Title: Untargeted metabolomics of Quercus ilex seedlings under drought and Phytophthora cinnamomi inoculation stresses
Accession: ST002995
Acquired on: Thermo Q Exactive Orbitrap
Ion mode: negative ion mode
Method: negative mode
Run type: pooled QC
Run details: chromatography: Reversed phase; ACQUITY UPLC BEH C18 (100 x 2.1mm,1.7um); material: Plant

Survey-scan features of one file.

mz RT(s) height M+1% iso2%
89.024 2 9.2e5 - -
113.989 3 6.6e6 - -
309.879 3 1.4e6 - -
89.024 3 1.1e6 - -
221.947 4 7.7e5 - -
89.024 5 9.3e5 - -
78.959 5 6.0e6 - -
96.960 7 2.6e6 - -
112.981 7 2.0e6 - -
89.024 7 1.0e6 - -
113.989 7 6.9e6 - -
78.959 7 6.8e6 - -
112.990 7 1.9e6 - -
216.928 7 6.5e6 - -
112.982 7 2.3e6 - -
336.887 7 7.7e5 - -
113.989 9 6.8e6 - -
78.959 9 6.8e6 - -
112.990 9 1.8e6 - -
89.024 9 1.1e6 - -
78.959 11 6.6e6 - -
100.934 11 2.7e6 - -
198.936 13 3.4e6 - -
96.960 13 2.9e6 - -
112.990 13 1.9e6 - -
98.974 13 8.2e5 - -
78.959 14 6.5e6 - -
215.010 14 3.8e6 - -
248.960 14 8.9e5 - -
98.974 14 8.4e5 - -
96.960 15 3.1e6 - -
112.990 16 1.8e6 - -
100.934 16 3.0e6 - -
100.934 17 3.2e6 - -
117.929 17 2.1e6 - -
241.892 18 6.5e6 - -
134.895 18 1.3e6 - -
113.989 18 6.9e6 - -
196.895 18 1.9e6 - -
78.959 21 6.4e6 - -
91.004 22 6.8e6 - -
190.928 22 1.3e6 - -
207.931 23 6.1e6 - -
231.931 23 1.7e6 - -
237.897 23 1.1e6 - -
212.939 23 1.6e6 - -
184.944 23 1.3e6 - -
262.921 23 2.6e6 - -
232.932 23 1.4e6 - -
256.955 23 1.0e6 - -
164.944 23 4.5e6 - -
275.906 23 2.5e6 12 13
192.939 23 2.3e6 - -
148.950 23 1.8e6 - -
226.927 23 1.3e6 - -
278.925 24 7.2e6 23 25
392.905 24 2.5e6 39 41
322.941 24 1.8e6 28 25
292.958 24 1.2e6 - -
324.930 24 1.1e6 - -
294.902 24 1.0e6 20 -
389.886 24 9.5e5 29 35
264.963 24 9.3e5 - -
506.885 24 8.7e5 53 68
408.934 24 8.4e5 - -
262.930 24 2.7e6 25 60
131.984 24 2.5e6 - -
332.938 24 9.2e5 - -
114.988 25 7.3e6 13 14
390.933 25 2.8e6 - -
102.989 25 2.2e6 13 18
358.944 25 2.0e6 - -
360.942 25 8.3e5 - -
516.897 25 7.9e6 51 46
502.918 25 7.7e6 43 22
501.921 25 7.7e6 - -
114.988 25 7.3e6 13 14
472.925 25 5.8e6 - -
276.954 25 5.1e6 5 -
474.923 25 3.8e6 46 -
473.926 25 3.6e6 - -
417.892 25 3.1e6 - -
418.894 25 2.7e6 - -
132.981 25 2.7e6 - -
586.905 25 2.2e6 - -
588.904 25 2.2e6 57 31
532.874 25 1.8e6 47 32
587.906 25 1.8e6 - -
614.900 25 1.7e6 - -
602.882 25 1.6e6 62 69
615.901 25 1.6e6 - -
616.898 25 1.5e6 54 28
145.942 25 1.3e6 - -
730.880 25 1.2e6 67 43
488.902 25 1.1e6 - -
729.881 25 1.1e6 46 -
630.877 25 1.0e6 62 81
359.945 25 9.9e5 - -
531.872 25 9.6e5 - -
426.919 25 9.4e5 - -
728.881 25 9.0e5 - -
745.858 25 8.4e5 - -
746.857 25 8.3e5 64 36
558.910 25 8.0e5 - -
433.870 25 8.0e5 31 -
744.857 25 7.6e5 - -
146.961 25 1.2e6 - -
312.903 25 1.1e6 17 -
70.999 25 9.3e5 - -
419.889 25 8.2e5 - -
189.932 26 2.8e6 - -
152.978 26 6.3e6 - -
408.934 26 6.2e6 - -
356.922 26 4.3e6 - -
454.927 26 3.8e6 46 39
470.903 26 3.8e6 33 -
426.932 26 2.2e6 - -
162.983 26 1.7e6 - -
312.951 26 1.5e6 - -
134.988 26 1.2e6 - -
190.928 26 1.0e6 - -
606.876 26 9.7e5 - -
290.941 26 7.9e5 - -
228.964 26 7.4e6 - -
424.908 26 7.2e6 - -
227.966 26 6.2e6 16 -
150.983 26 5.7e6 - -
576.857 26 2.7e6 - -
210.992 26 2.4e6 - -
560.883 26 1.9e6 - -
430.928 26 1.7e6 - -
476.921 26 1.5e6 - -
176.962 26 1.5e6 - -
578.855 26 1.1e6 - -
257.919 26 9.8e5 - -
278.979 26 9.1e5 - -
258.917 26 8.5e5 - -
112.981 26 7.6e5 - -
326.901 27 4.4e6 14 28
446.902 27 3.7e6 - -
462.876 27 3.5e6 - -
410.863 27 2.9e6 16 -
396.886 27 2.7e6 - -
546.838 27 2.1e6 - -
478.850 27 2.0e6 - -
614.825 27 1.9e6 - -
204.957 27 1.2e6 - -
630.799 27 1.2e6 - -
682.812 27 1.1e6 - -
562.812 27 9.0e5 - -
316.948 27 6.9e6 - -
500.845 27 6.7e6 - -
400.909 27 5.5e6 - -
296.882 27 5.3e6 - -
484.871 27 5.3e6 10 -
516.818 27 4.4e6 - -
568.832 27 4.3e6 8 -
448.831 27 3.7e6 - -
584.806 27 3.5e6 - -
468.897 27 2.7e6 - -
552.858 27 2.5e6 - -
652.793 27 2.2e6 - -
380.844 27 2.2e6 - -
636.819 27 2.0e6 - -
366.867 27 2.0e6 - -
600.780 27 2.0e6 - -
434.855 27 1.8e6 - -
384.935 27 1.6e6 - -
720.781 27 1.6e6 - -
502.843 27 1.5e6 - -
418.881 27 1.5e6 - -
298.880 27 1.2e6 - -
620.845 27 1.2e6 - -
536.884 27 1.1e6 - -
198.945 27 8.1e5 - -
241.092 27 8.2e6 9 -
257.066 27 4.4e6 - -
212.921 27 3.2e6 - -
325.053 27 2.3e6 - -
309.079 27 1.9e6 - -
393.041 27 1.5e6 - -
409.014 27 1.4e6 - -
232.987 27 1.3e6 - -
222.050 27 9.1e5 - -
102.957 28 6.4e6 - -
154.062 28 4.9e6 - -
180.931 28 3.6e6 - -
104.954 28 2.1e6 - -
186.929 28 1.9e6 - -
232.944 28 1.8e6 - -
266.969 28 1.1e6 - -
116.928 28 5.8e6 - -
216.919 28 4.5e6 - -
156.925 28 4.0e6 - -
229.023 28 3.3e6 - -
250.995 28 2.0e6 - -
118.051 28 2.0e6 - -
78.959 29 7.0e6 - -
305.064 29 6.7e6 - -
216.928 29 5.0e6 - -
